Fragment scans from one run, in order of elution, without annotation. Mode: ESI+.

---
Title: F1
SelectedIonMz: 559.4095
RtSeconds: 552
m_z: [559.411, 557.447, 557.387, 556.443, 556.300, 556.253, 516.312, 515.317, 491.312, 457.275, 395.188, 349.222, 311.292, 295.849, 281.164, 212.981, 191.900, 189.040, 150.139, 124.086, 119.084, 117.091]
int: [1000, 187, 161, 134, 74, 119, 70, 97, 77, 72, 59, 65, 72, 75, 69, 65, 72, 95, 62, 166, 59, 69]

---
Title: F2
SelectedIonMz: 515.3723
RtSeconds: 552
m_z: [513.697, 513.516, 513.430, 513.243, 512.820, 511.838, 472.241, 469.304, 433.193, 328.963, 290.025, 261.130, 258.273, 239.145, 215.014, 190.905, 149.048, 133.087, 121.101, 117.096, 102.091, 87.045]
int: [440, 1000, 515, 545, 697, 485, 440, 470, 394, 394, 485, 440, 500, 455, 440, 470, 606, 742, 530, 606, 424, 394]

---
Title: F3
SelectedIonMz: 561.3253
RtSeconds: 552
m_z: [561.326, 559.522, 559.402, 558.388, 555.038, 347.728, 327.331, 312.296, 310.310, 309.324, 299.304, 282.276, 281.293, 230.237, 222.891, 202.166, 197.091, 190.896, 187.078, 166.097, 161.071, 124.086]
int: [738, 139, 774, 89, 47, 60, 67, 67, 1000, 135, 90, 679, 223, 50, 49, 50, 49, 75, 57, 61, 76, 127]

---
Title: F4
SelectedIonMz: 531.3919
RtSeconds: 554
m_z: [531.386, 529.413, 529.336, 522.960, 510.992, 507.848, 489.408, 420.193, 419.239, 409.159, 382.163, 366.217, 361.089, 311.277, 231.053, 190.894, 173.135, 171.066, 164.919, 164.112, 121.052, 102.128]
int: [1000, 123, 87, 39, 41, 46, 43, 37, 37, 50, 43, 41, 41, 41, 57, 37, 56, 44, 79, 44, 40, 44]

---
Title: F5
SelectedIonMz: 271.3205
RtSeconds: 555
m_z: [271.319, 254.211, 247.913, 246.945, 235.950, 228.850, 210.774, 203.058, 202.976, 198.050, 195.997, 171.174, 171.001, 166.973, 161.094, 142.935, 138.134]
int: [1000, 87, 99, 83, 110, 64, 129, 64, 99, 125, 76, 121, 102, 83, 95, 95, 121]

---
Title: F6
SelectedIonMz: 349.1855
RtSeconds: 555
m_z: [349.182, 347.252, 347.177, 347.130, 333.292, 329.200, 326.308, 311.842, 278.918, 275.012, 262.075, 248.895, 215.997, 208.909, 181.086, 169.089, 150.061]
int: [1000, 45, 114, 41, 36, 41, 101, 56, 41, 52, 41, 62, 77, 52, 54, 77, 99]

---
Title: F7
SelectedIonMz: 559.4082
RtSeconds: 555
m_z: [559.409, 557.373, 556.449, 515.317, 491.302, 469.898, 446.251, 394.203, 358.139, 345.960, 311.294, 302.120, 294.849, 266.859, 263.021, 218.991, 199.128, 196.084, 175.114, 164.926, 124.086, 86.101]
int: [1000, 118, 151, 130, 86, 97, 81, 74, 72, 81, 144, 77, 79, 77, 74, 72, 70, 74, 83, 114, 348, 74]

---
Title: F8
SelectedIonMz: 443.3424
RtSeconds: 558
m_z: [441.360, 441.279, 441.091, 440.295, 424.010, 400.254, 399.247, 388.972, 372.002, 324.808, 305.926, 299.157, 243.292, 228.129, 223.027, 206.918, 143.010, 125.129, 123.113, 117.086, 111.109, 107.971]
int: [338, 635, 378, 311, 311, 419, 838, 324, 338, 324, 527, 311, 311, 311, 405, 392, 405, 311, 432, 419, 446, 1000]

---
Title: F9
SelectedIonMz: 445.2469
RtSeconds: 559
m_z: [443.333, 443.252, 443.204, 419.100, 416.909, 399.244, 352.970, 327.231, 313.228, 299.172, 298.705, 277.126, 255.234, 235.105, 229.102, 227.070, 205.202, 199.080, 150.093, 137.144, 115.959, 82.946]
int: [1000, 76, 57, 60, 60, 90, 93, 74, 64, 79, 83, 71, 81, 55, 81, 98, 57, 52, 55, 79, 62, 62]

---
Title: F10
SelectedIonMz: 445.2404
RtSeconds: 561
m_z: [445.240, 443.334, 443.249, 443.215, 443.050, 401.274, 400.778, 399.252, 379.270, 359.253, 344.971, 342.765, 317.990, 305.167, 285.978, 269.967, 258.018, 160.030, 149.025, 139.081, 90.059, 80.945]
int: [1000, 559, 46, 57, 33, 35, 27, 180, 33, 39, 30, 33, 34, 45, 36, 37, 33, 30, 29, 36, 60, 29]

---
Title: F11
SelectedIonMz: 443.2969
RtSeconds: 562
m_z: [441.357, 441.310, 441.151, 440.512, 420.053, 399.243, 373.284, 366.373, 361.250, 359.022, 348.310, 343.209, 307.956, 299.162, 287.192, 283.261, 251.186, 238.915, 187.055, 175.097, 91.057, 90.973]
int: [956, 1000, 358, 418, 313, 388, 299, 284, 373, 418, 299, 299, 403, 448, 373, 299, 343, 313, 328, 299, 866, 493]

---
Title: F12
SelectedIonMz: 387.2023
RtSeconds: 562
m_z: [387.202, 385.376, 385.285, 385.248, 385.183, 384.686, 362.802, 347.056, 342.199, 341.191, 336.942, 324.817, 322.294, 297.154, 297.123, 274.931, 258.096, 246.989, 210.089]
int: [1000, 49, 570, 218, 55, 107, 92, 95, 120, 227, 74, 89, 74, 74, 68, 52, 64, 83, 71]

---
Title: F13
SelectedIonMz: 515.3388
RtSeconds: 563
m_z: [513.429, 513.374, 512.502, 512.431, 492.346, 489.799, 469.302, 464.031, 378.982, 345.139, 303.267, 257.261, 256.274, 243.098, 232.099, 224.128, 207.056, 197.120, 149.132, 136.007, 101.068, 89.058]
int: [245, 345, 1000, 300, 236, 236, 464, 245, 264, 236, 236, 264, 300, 245, 264, 282, 236, 236, 282, 236, 300, 500]

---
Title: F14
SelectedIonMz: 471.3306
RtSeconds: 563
m_z: [471.329, 469.295, 468.536, 468.390, 451.370, 450.256, 445.332, 435.338, 388.078, 368.074, 300.800, 285.140, 209.113, 208.910, 205.136, 193.103, 177.109, 173.043, 171.118, 162.900, 157.006, 80.948]
int: [1000, 140, 46, 58, 124, 52, 64, 52, 48, 74, 48, 48, 76, 90, 64, 50, 66, 60, 56, 46, 56, 54]

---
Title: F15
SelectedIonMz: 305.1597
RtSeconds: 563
m_z: [305.157, 303.311, 303.135, 268.295, 248.923, 213.242, 212.236, 95.083, 91.057, 80.050]
int: [1000, 48, 53, 41, 34, 30, 171, 41, 30, 53]

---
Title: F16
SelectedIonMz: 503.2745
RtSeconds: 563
m_z: [501.375, 500.524, 499.318, 485.406, 464.278, 462.937, 457.281, 389.105, 383.164, 365.166, 304.957, 299.254, 279.110, 239.095, 214.117, 206.919, 204.136, 184.968, 180.107, 177.171, 165.929, 89.060]
int: [1000, 44, 46, 48, 70, 51, 77, 73, 51, 44, 88, 44, 42, 46, 57, 57, 50, 48, 64, 42, 57, 61]

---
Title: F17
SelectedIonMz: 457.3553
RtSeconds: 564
m_z: [455.333, 454.335, 444.376, 442.234, 418.979, 414.794, 413.816, 412.911, 412.872, 412.215, 402.401, 401.155, 392.298, 337.164, 299.812, 272.981, 243.865, 224.114, 157.101, 153.002, 115.075, 105.905]
int: [1000, 982, 679, 518, 393, 393, 607, 411, 500, 429, 429, 446, 786, 500, 536, 393, 500, 429, 643, 518, 411, 661]

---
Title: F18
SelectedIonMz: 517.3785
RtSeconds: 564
m_z: [517.372, 515.361, 515.268, 514.323, 511.344, 390.179, 356.111, 353.173, 349.867, 341.081, 311.275, 268.253, 267.042, 260.019, 258.974, 249.104, 223.066, 203.099, 190.893, 151.071, 125.026, 89.061]
int: [1000, 444, 32, 25, 23, 17, 24, 22, 24, 18, 17, 21, 16, 19, 21, 18, 24, 18, 32, 18, 19, 18]

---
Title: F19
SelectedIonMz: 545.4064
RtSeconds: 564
m_z: [545.404, 543.426, 543.390, 543.321, 542.372, 539.404, 519.745, 487.322, 444.397, 389.240, 363.139, 299.007, 287.088, 247.203, 229.091, 206.136, 202.981, 174.013, 146.999, 134.999, 87.087, 83.021]
int: [1000, 55, 32, 40, 62, 29, 36, 33, 28, 28, 34, 32, 30, 35, 28, 34, 29, 40, 39, 36, 35, 35]

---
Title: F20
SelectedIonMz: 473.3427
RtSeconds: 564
m_z: [473.342, 471.356, 471.333, 451.933, 435.348, 427.267, 377.327, 371.070, 365.189, 362.953, 326.789, 305.144, 303.297, 284.818, 253.013, 223.091, 210.934, 177.110, 135.110, 116.996, 116.071, 98.985]
int: [1000, 396, 535, 27, 18, 21, 23, 28, 25, 18, 22, 21, 23, 34, 33, 19, 21, 27, 35, 28, 31, 61]

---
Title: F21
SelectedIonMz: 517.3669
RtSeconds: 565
m_z: [517.371, 515.392, 515.357, 515.240, 514.531, 503.864, 494.202, 469.337, 469.306, 430.217, 377.785, 358.174, 351.202, 262.143, 227.128, 219.121, 193.056, 190.897, 125.095, 118.123, 101.097, 87.037]
int: [1000, 264, 668, 29, 28, 23, 28, 23, 29, 26, 26, 29, 25, 37, 26, 26, 25, 55, 23, 25, 28, 30]

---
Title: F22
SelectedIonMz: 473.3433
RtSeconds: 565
m_z: [473.341, 471.420, 471.331, 471.283, 471.152, 471.090, 431.086, 411.186, 363.173, 355.285, 350.757, 267.176, 251.039, 224.900, 199.074, 180.952, 138.903, 137.133, 116.995, 98.981, 82.946, 80.947]
int: [1000, 36, 492, 60, 24, 26, 20, 25, 20, 26, 24, 27, 30, 20, 19, 19, 24, 33, 21, 30, 22, 26]

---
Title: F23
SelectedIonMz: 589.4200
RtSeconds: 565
m_z: [589.422, 587.551, 587.500, 587.407, 587.348, 587.264, 572.926, 558.013, 515.759, 481.305, 421.234, 365.104, 331.215, 311.881, 310.313, 288.990, 270.090, 231.115, 223.091, 172.080, 117.074, 81.030]
int: [1000, 362, 78, 122, 56, 58, 42, 55, 58, 50, 109, 47, 47, 47, 44, 42, 43, 52, 42, 46, 52, 47]

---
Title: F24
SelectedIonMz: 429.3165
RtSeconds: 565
m_z: [429.316, 427.302, 427.200, 426.186, 415.248, 408.763, 386.834, 386.244, 371.154, 361.008, 324.315, 312.304, 312.267, 311.304, 311.277, 301.147, 231.158, 215.173, 190.015, 172.088, 164.919, 161.132]
int: [1000, 595, 34, 43, 20, 21, 21, 21, 29, 23, 35, 20, 28, 44, 26, 21, 20, 26, 25, 26, 21, 25]

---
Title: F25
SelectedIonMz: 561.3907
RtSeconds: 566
m_z: [561.395, 559.529, 559.411, 559.386, 559.316, 558.651, 558.487, 558.415, 557.264, 551.214, 525.348, 515.316, 513.345, 495.299, 469.322, 322.875, 310.309, 282.279, 281.295, 166.075, 124.085, 96.919]
int: [1000, 58, 409, 472, 24, 26, 24, 38, 40, 25, 24, 40, 24, 34, 37, 43, 127, 123, 40, 31, 44, 24]

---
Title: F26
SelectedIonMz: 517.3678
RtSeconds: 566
m_z: [517.368, 515.355, 515.253, 514.700, 479.392, 479.316, 430.920, 421.171, 414.668, 349.868, 347.273, 336.990, 336.827, 288.909, 255.238, 238.214, 219.023, 216.922, 216.169, 209.118, 181.956, 174.126]
int: [1000, 540, 49, 37, 31, 34, 40, 35, 35, 33, 31, 32, 38, 43, 31, 31, 33, 31, 36, 35, 40, 40]

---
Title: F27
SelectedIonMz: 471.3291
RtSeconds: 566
m_z: [471.332, 469.385, 469.302, 468.541, 463.863, 452.361, 451.365, 428.268, 404.720, 404.208, 388.377, 371.240, 320.726, 319.705, 310.846, 306.818, 234.155, 196.098, 184.983, 144.077, 89.057, 80.949]
int: [1000, 89, 65, 315, 59, 65, 69, 57, 67, 53, 83, 51, 51, 55, 67, 51, 65, 51, 51, 91, 128, 49]

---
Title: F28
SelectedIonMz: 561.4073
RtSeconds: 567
m_z: [559.508, 559.388, 558.379, 546.019, 539.966, 515.329, 457.293, 449.302, 396.257, 329.225, 327.346, 311.309, 310.313, 305.041, 301.159, 283.279, 282.280, 281.293, 235.252, 217.123, 170.090, 95.088]
int: [208, 1000, 46, 63, 77, 96, 87, 52, 47, 88, 71, 58, 214, 54, 57, 91, 239, 72, 47, 50, 46, 58]

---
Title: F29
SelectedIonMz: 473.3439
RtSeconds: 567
m_z: [473.343, 471.363, 471.334, 471.283, 443.788, 411.302, 398.888, 393.105, 345.188, 321.114, 314.839, 304.982, 278.044, 277.098, 209.899, 195.055, 176.986, 138.907, 133.082, 123.944, 107.963, 98.981]
int: [1000, 511, 455, 61, 25, 23, 37, 37, 34, 28, 22, 31, 33, 24, 24, 37, 31, 25, 27, 29, 22, 24]

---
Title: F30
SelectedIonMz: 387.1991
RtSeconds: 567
m_z: [387.198, 385.293, 385.254, 385.218, 383.350, 383.216, 382.714, 373.304, 373.022, 371.234, 370.300, 365.320, 343.869, 341.193, 339.355, 327.251, 283.276, 259.086, 233.156, 190.902, 158.850, 80.947]
int: [1000, 612, 157, 44, 56, 37, 35, 31, 42, 76, 28, 44, 30, 79, 32, 49, 55, 34, 34, 34, 32, 30]

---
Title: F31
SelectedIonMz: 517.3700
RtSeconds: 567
m_z: [517.373, 515.358, 515.220, 515.174, 503.305, 501.312, 491.310, 479.919, 479.328, 474.985, 469.305, 453.168, 399.245, 397.161, 368.762, 343.171, 261.250, 214.088, 190.961, 190.897, 174.996, 130.052]
int: [1000, 623, 15, 26, 26, 15, 17, 18, 22, 16, 29, 15, 15, 15, 23, 15, 16, 22, 17, 26, 15, 18]

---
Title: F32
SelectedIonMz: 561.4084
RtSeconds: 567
m_z: [559.510, 559.407, 558.527, 558.390, 541.320, 516.327, 515.316, 399.236, 395.189, 327.332, 310.313, 307.696, 298.011, 282.280, 281.304, 265.157, 254.159, 164.923, 125.095, 124.084, 81.030, 80.948]
int: [196, 1000, 61, 60, 54, 63, 84, 60, 64, 76, 188, 114, 52, 199, 52, 61, 51, 54, 57, 94, 57, 78]

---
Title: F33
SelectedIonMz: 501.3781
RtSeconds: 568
m_z: [501.375, 499.368, 498.256, 489.315, 485.346, 458.339, 453.114, 445.788, 441.044, 437.238, 368.141, 362.882, 345.002, 261.153, 222.097, 216.968, 216.952, 190.890, 169.025, 124.124, 87.055, 87.043]
int: [1000, 47, 42, 31, 33, 45, 36, 34, 46, 29, 32, 32, 28, 34, 41, 41, 32, 47, 60, 29, 45, 40]

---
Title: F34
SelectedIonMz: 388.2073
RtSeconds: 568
m_z: [388.207, 386.296, 386.262, 386.021, 376.075, 372.273, 371.234, 359.849, 348.964, 328.947, 323.249, 316.122, 297.282, 296.328, 283.156, 271.192, 251.051, 218.917, 192.900, 137.134, 89.061, 80.948]
int: [1000, 555, 389, 128, 111, 144, 111, 111, 117, 144, 117, 128, 161, 144, 139, 133, 122, 111, 122, 167, 283, 389]

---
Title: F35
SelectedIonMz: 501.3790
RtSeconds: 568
m_z: [501.377, 499.359, 483.286, 481.385, 466.792, 457.275, 422.385, 361.124, 320.179, 284.811, 264.237, 215.053, 184.889, 177.109, 167.931, 165.906, 156.095, 132.103, 127.105, 107.968, 102.126, 88.047]
int: [1000, 89, 38, 32, 40, 71, 36, 28, 31, 43, 33, 36, 29, 31, 38, 30, 38, 30, 30, 42, 30, 31]

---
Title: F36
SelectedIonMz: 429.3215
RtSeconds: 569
m_z: [429.317, 427.301, 398.230, 391.323, 383.208, 382.298, 371.162, 359.209, 358.338, 349.064, 324.324, 312.303, 311.305, 311.285, 286.177, 230.872, 217.106, 190.902, 137.132, 118.067, 115.075, 90.975]
int: [1000, 704, 48, 29, 30, 34, 30, 26, 30, 27, 72, 31, 73, 58, 22, 45, 40, 26, 30, 50, 26, 65]

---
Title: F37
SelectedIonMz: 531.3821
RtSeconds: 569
m_z: [531.387, 529.405, 527.200, 488.981, 487.286, 465.228, 387.256, 365.168, 349.992, 343.101, 311.296, 288.939, 212.884, 211.926, 210.078, 203.053, 190.903, 173.067, 166.084, 152.059, 117.097, 100.076]
int: [1000, 319, 42, 54, 38, 38, 53, 45, 54, 38, 54, 36, 53, 48, 50, 56, 66, 66, 39, 45, 47, 54]

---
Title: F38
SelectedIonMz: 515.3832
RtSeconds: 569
m_z: [513.409, 513.335, 512.838, 512.430, 512.388, 512.296, 497.385, 495.391, 470.995, 442.188, 411.273, 393.742, 283.268, 278.896, 256.270, 231.091, 133.092, 126.067, 125.035, 118.121, 97.102, 85.104]
int: [493, 1000, 857, 390, 662, 675, 467, 571, 558, 403, 390, 416, 636, 377, 441, 454, 493, 429, 571, 571, 454, 844]

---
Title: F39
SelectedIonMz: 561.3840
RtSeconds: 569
m_z: [559.524, 559.417, 559.379, 559.298, 556.870, 515.316, 501.745, 457.275, 395.196, 342.224, 338.246, 311.171, 310.309, 299.297, 287.008, 282.277, 275.123, 246.172, 227.090, 217.058, 190.904, 124.088]
int: [601, 900, 1000, 102, 63, 53, 73, 83, 63, 63, 92, 57, 173, 59, 53, 373, 71, 71, 88, 57, 61, 51]

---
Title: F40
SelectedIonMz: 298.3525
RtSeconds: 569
m_z: [298.348, 283.140, 279.234, 276.001, 275.965, 275.876, 252.268, 247.866, 246.894, 210.879, 156.182, 155.106, 141.088, 125.096, 96.903, 90.057]
int: [1000, 40, 69, 48, 50, 34, 44, 77, 52, 48, 54, 44, 67, 56, 34, 54]

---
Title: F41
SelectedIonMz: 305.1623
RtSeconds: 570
m_z: [303.141, 261.978, 227.131, 217.107, 213.239, 212.236, 199.178, 190.899, 137.052, 91.050, 90.978, 80.947]
int: [1000, 322, 192, 137, 158, 473, 205, 116, 171, 171, 116, 383]

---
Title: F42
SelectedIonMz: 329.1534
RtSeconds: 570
m_z: [329.158, 327.376, 327.249, 327.201, 327.143, 326.382, 311.292, 311.182, 310.308, 305.203, 297.734, 283.151, 269.746, 182.129, 158.966, 118.025, 90.977]
int: [1000, 158, 47, 72, 80, 64, 33, 33, 47, 51, 51, 99, 74, 78, 45, 55, 53]

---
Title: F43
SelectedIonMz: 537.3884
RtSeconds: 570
m_z: [537.393, 534.605, 534.548, 534.390, 523.414, 474.010, 371.156, 330.851, 321.144, 312.297, 299.305, 295.147, 284.293, 283.289, 282.278, 252.919, 237.924, 225.043, 223.060, 221.138, 174.066, 95.048]
int: [1000, 125, 101, 145, 115, 105, 128, 112, 105, 186, 260, 101, 334, 159, 942, 112, 125, 209, 105, 101, 125, 115]

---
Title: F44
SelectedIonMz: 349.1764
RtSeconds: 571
m_z: [347.201, 325.203, 289.128, 280.886, 268.208, 199.168, 182.863, 156.078, 81.069]
int: [750, 781, 625, 844, 656, 687, 656, 656, 1000]

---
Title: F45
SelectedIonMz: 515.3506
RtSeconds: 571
m_z: [515.357, 513.496, 513.413, 513.381, 513.334, 512.512, 512.429, 512.391, 509.338, 495.393, 491.317, 484.872, 473.277, 447.308, 431.215, 341.205, 327.209, 323.234, 280.879, 256.260, 133.088, 89.057]
int: [1000, 55, 119, 59, 164, 83, 54, 55, 61, 62, 54, 64, 55, 67, 57, 52, 57, 52, 52, 59, 59, 59]

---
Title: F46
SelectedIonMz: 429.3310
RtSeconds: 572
m_z: [427.339, 427.303, 427.222, 427.099, 386.292, 386.259, 357.077, 352.806, 327.198, 324.790, 324.332, 319.303, 311.296, 253.244, 227.127, 220.938, 195.038, 146.909, 123.112, 120.161, 115.075, 81.031]
int: [437, 1000, 107, 107, 47, 45, 62, 51, 49, 54, 47, 45, 226, 71, 58, 58, 47, 54, 53, 54, 51, 62]

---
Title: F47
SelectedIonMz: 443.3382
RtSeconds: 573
m_z: [443.336, 441.347, 441.293, 441.072, 440.260, 435.309, 423.382, 399.229, 320.223, 275.122, 274.134, 265.168, 213.172, 212.838, 199.081, 185.896, 175.039, 151.044, 107.964, 88.048, 80.950, 80.935]
int: [1000, 107, 84, 52, 48, 63, 46, 135, 53, 53, 46, 53, 80, 44, 55, 53, 55, 76, 88, 103, 134, 46]

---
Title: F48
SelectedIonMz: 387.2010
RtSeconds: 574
m_z: [387.199, 385.291, 385.257, 385.167, 351.008, 348.980, 347.072, 345.186, 342.158, 341.191, 340.229, 338.336, 324.323, 297.267, 244.863, 242.092, 227.019, 197.061, 180.100, 89.062, 80.948]
int: [902, 1000, 508, 62, 60, 71, 38, 42, 42, 147, 36, 54, 74, 51, 47, 42, 31, 38, 65, 44, 51]

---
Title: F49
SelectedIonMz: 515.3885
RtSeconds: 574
m_z: [513.315, 512.498, 512.411, 512.327, 496.404, 495.409, 471.001, 399.794, 359.025, 291.215, 256.264, 250.079, 232.856, 214.137, 190.894, 181.042, 172.147, 140.148, 118.123, 101.069, 99.116, 89.060]
int: [418, 1000, 910, 656, 672, 448, 388, 418, 478, 448, 851, 433, 403, 582, 403, 433, 537, 552, 493, 478, 448, 433]

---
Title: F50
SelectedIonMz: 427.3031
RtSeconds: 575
m_z: [427.303, 425.482, 425.270, 408.383, 403.046, 381.207, 380.389, 377.188, 372.160, 366.122, 365.099, 337.240, 336.317, 324.323, 318.178, 309.162, 282.901, 213.082, 149.133, 136.007, 135.102, 82.026]
int: [1000, 79, 78, 92, 63, 53, 63, 55, 57, 63, 89, 59, 68, 59, 50, 46, 52, 55, 81, 65, 46, 48]

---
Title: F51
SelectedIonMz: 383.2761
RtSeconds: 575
m_z: [383.276, 381.326, 381.288, 381.133, 378.021, 344.993, 340.386, 340.178, 339.228, 338.339, 336.833, 314.845, 299.848, 295.072, 284.033, 258.249, 228.124, 204.123, 163.144, 87.044, 80.956]
int: [1000, 60, 60, 82, 127, 112, 86, 75, 63, 112, 71, 78, 82, 97, 112, 116, 93, 97, 82, 291, 119]

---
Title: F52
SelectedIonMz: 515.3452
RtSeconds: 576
m_z: [513.333, 512.513, 512.420, 512.322, 492.340, 471.344, 412.272, 411.272, 347.028, 336.002, 317.103, 301.284, 292.253, 198.975, 198.894, 178.117, 175.136, 151.154, 134.084, 117.090, 98.986, 80.952]
int: [1000, 392, 932, 392, 351, 622, 338, 351, 365, 365, 365, 365, 378, 432, 473, 365, 567, 608, 500, 459, 405, 365]

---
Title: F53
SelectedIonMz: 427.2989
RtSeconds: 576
m_z: [427.300, 425.518, 425.363, 411.311, 405.159, 402.062, 381.225, 372.311, 358.146, 324.240, 286.992, 279.021, 254.080, 237.072, 221.079, 198.866, 174.054, 165.090, 164.005, 133.037, 132.075, 125.036]
int: [1000, 38, 50, 30, 38, 34, 30, 35, 36, 31, 28, 32, 38, 31, 36, 28, 31, 40, 48, 48, 43, 30]

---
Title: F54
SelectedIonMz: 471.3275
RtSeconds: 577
m_z: [471.325, 469.354, 469.324, 469.198, 468.797, 468.407, 468.263, 451.372, 449.234, 422.326, 367.019, 333.122, 313.158, 309.000, 292.913, 289.152, 288.312, 283.106, 279.227, 261.040, 185.039, 180.883]
int: [1000, 103, 135, 66, 50, 60, 93, 173, 72, 68, 48, 50, 66, 66, 64, 60, 68, 64, 54, 60, 44, 48]

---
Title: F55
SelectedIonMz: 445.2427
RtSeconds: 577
m_z: [445.242, 443.334, 443.250, 427.306, 426.301, 415.441, 401.210, 399.259, 340.329, 335.153, 324.313, 306.919, 259.240, 241.050, 210.890, 153.090, 135.116, 123.940, 115.074, 106.965, 96.919, 90.975]
int: [1000, 868, 80, 45, 61, 87, 58, 219, 61, 63, 50, 52, 84, 45, 61, 56, 87, 45, 61, 82, 56, 63]

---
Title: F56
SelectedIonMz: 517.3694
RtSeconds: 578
m_z: [517.365, 515.389, 515.349, 515.270, 495.887, 495.046, 476.312, 467.467, 457.342, 455.232, 409.172, 365.071, 351.729, 351.194, 351.088, 242.279, 229.145, 192.899, 180.873, 176.071, 90.064, 82.946]
int: [1000, 348, 423, 80, 27, 41, 24, 27, 25, 28, 49, 28, 40, 25, 26, 25, 23, 23, 26, 30, 23, 23]

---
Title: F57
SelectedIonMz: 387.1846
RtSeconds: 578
m_z: [385.292, 385.261, 385.201, 371.219, 342.192, 341.198, 338.343, 327.172, 325.335, 297.264, 283.152, 251.201, 222.939, 156.977, 95.088, 80.946]
int: [1000, 266, 171, 91, 46, 166, 83, 51, 106, 66, 80, 46, 89, 91, 60, 109]

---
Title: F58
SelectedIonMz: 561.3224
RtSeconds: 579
m_z: [561.327, 559.523, 559.382, 559.313, 558.371, 521.556, 515.321, 507.408, 504.955, 457.281, 434.785, 399.313, 395.193, 332.900, 310.307, 290.144, 282.278, 269.977, 226.953, 200.866, 191.908, 81.032]
int: [840, 256, 1000, 75, 58, 42, 52, 58, 43, 61, 39, 56, 43, 51, 136, 42, 69, 42, 45, 39, 43, 47]

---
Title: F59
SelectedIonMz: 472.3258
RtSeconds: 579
m_z: [472.326, 469.300, 452.359, 450.960, 447.971, 439.203, 426.330, 414.320, 401.984, 363.231, 347.870, 335.237, 320.705, 311.124, 291.152, 284.180, 277.141, 233.176, 123.938, 90.975, 89.057, 80.947]
int: [1000, 312, 208, 219, 344, 250, 219, 271, 219, 250, 271, 208, 219, 208, 250, 281, 271, 229, 219, 302, 240, 375]

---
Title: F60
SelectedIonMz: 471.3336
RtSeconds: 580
m_z: [471.330, 469.322, 469.263, 469.019, 468.348, 451.375, 441.698, 434.451, 424.259, 415.231, 377.252, 372.460, 311.164, 304.133, 272.912, 257.246, 255.076, 232.898, 216.923, 216.216, 138.913, 85.101]
int: [1000, 87, 61, 45, 47, 43, 58, 43, 45, 40, 42, 54, 69, 42, 51, 45, 42, 52, 83, 51, 58, 42]

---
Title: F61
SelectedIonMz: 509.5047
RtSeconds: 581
m_z: [509.507, 507.897, 507.393, 507.347, 507.239, 507.163, 506.289, 505.244, 495.397, 487.272, 486.902, 343.063, 310.307, 299.309, 283.269, 282.282, 254.249, 243.076, 217.091, 174.013, 154.018, 145.100]
int: [1000, 132, 67, 276, 102, 88, 89, 61, 69, 54, 65, 69, 169, 156, 89, 330, 410, 56, 76, 84, 69, 56]

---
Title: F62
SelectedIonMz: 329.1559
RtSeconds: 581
m_z: [329.157, 327.382, 327.346, 327.219, 327.141, 327.091, 326.381, 312.323, 311.170, 303.119, 296.912, 295.096, 284.812, 283.159, 282.936, 269.198, 246.149, 231.137, 187.225, 133.976, 98.981, 90.975]
int: [1000, 211, 60, 187, 64, 38, 47, 42, 53, 84, 56, 44, 36, 44, 44, 60, 47, 40, 60, 44, 60, 71]

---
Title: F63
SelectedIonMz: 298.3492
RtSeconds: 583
m_z: [298.349, 296.301, 287.200, 284.693, 282.277, 255.995, 255.172, 254.040, 233.114, 223.093, 205.083, 201.938, 194.191, 186.219, 168.108, 163.115, 160.205, 159.194, 158.962, 140.043, 107.967, 96.064]
int: [1000, 47, 58, 36, 49, 37, 36, 39, 67, 50, 37, 64, 45, 37, 49, 50, 75, 43, 45, 49, 52, 62]

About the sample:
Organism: Homo sapiens
Instrument: maXis impact HD
Extract: 90% ethanol-water
Method: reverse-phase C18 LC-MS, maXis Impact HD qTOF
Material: stool (fecal swab)
Project: American Gut Phase 1 - Metabolomics
Repository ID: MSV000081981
